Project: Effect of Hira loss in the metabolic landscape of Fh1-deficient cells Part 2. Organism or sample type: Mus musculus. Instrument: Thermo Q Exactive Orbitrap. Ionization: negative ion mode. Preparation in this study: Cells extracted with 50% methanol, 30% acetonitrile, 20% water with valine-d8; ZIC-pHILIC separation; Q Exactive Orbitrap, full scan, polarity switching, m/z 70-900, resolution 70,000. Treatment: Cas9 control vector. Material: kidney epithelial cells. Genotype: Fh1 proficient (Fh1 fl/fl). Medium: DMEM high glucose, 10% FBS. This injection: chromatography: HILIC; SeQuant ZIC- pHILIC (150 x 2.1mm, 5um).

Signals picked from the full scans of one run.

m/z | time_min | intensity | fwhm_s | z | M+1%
172.970 | 20.75 | 1.1e5 | 131 | - | -
96.970 | 20.81 | 1.1e6 | 33 | - | -
90.971 | 20.81 | 3.2e5 | 41 | - | -
98.025 | 20.84 | 7.5e5 | 6 | - | -
94.993 | 20.86 | 1.1e6 | 47 | - | -
106.041 | 20.90 | 1.7e5 | 22 | - | -
136.052 | 20.90 | 8.3e4 | 20 | - | -
194.952 | 20.92 | 1.0e5 | 147 | - | -
109.041 | 20.96 | 2.4e5 | 64 | - | -
116.929 | 21.03 | 3.5e5 | 71 | - | -
117.019 | 21.07 | 5.0e5 | 16 | 1 | 7
74.991 | 21.11 | 1.7e5 | 205 | - | -
129.056 | 21.15 | 3.7e5 | 31 | - | -
235.122 | 21.18 | 1.7e5 | 22 | - | -
98.025 | 21.20 | 7.6e5 | 9 | - | -
73.030 | 21.22 | 7.1e5 | 15 | 1 | 5
117.019 | 21.24 | 4.9e5 | 14 | - | -
127.015 | 21.30 | 2.6e5 | 412 | - | -
87.009 | 21.32 | 4.4e5 | 42 | - | -
78.919 | 21.34 | 1.8e5 | 41 | - | -
128.035 | 21.37 | 1.0e6 | 15 | - | -
117.019 | 21.54 | 5.0e5 | 10 | - | -
98.025 | 21.56 | 7.8e5 | 18 | 1 | 5
128.035 | 21.58 | 1.0e6 | 14 | - | -
96.009 | 21.58 | 3.0e5 | 84 | - | -
73.030 | 21.66 | 7.7e5 | 20 | - | -
117.019 | 21.66 | 5.4e5 | 10 | - | -
98.025 | 21.73 | 7.2e5 | 8 | - | -
117.019 | 21.79 | 5.0e5 | 5 | - | -
98.025 | 21.85 | 7.5e5 | 10 | - | -
84.009 | 21.85 | 5.2e5 | 37 | - | -
106.041 | 21.85 | 1.9e5 | 9 | - | -
96.970 | 21.90 | 8.8e5 | 22 | - | -
128.035 | 21.94 | 1.1e6 | 23 | - | -
112.052 | 21.94 | 3.2e5 | 149 | - | -
91.040 | 21.98 | 3.0e5 | 154 | - | -
73.030 | 22.09 | 7.6e5 | 14 | - | -
117.019 | 22.13 | 5.5e5 | 31 | - | -
89.025 | 22.15 | 8.0e5 | 10 | - | -
73.030 | 22.17 | 8.0e5 | 5 | - | -
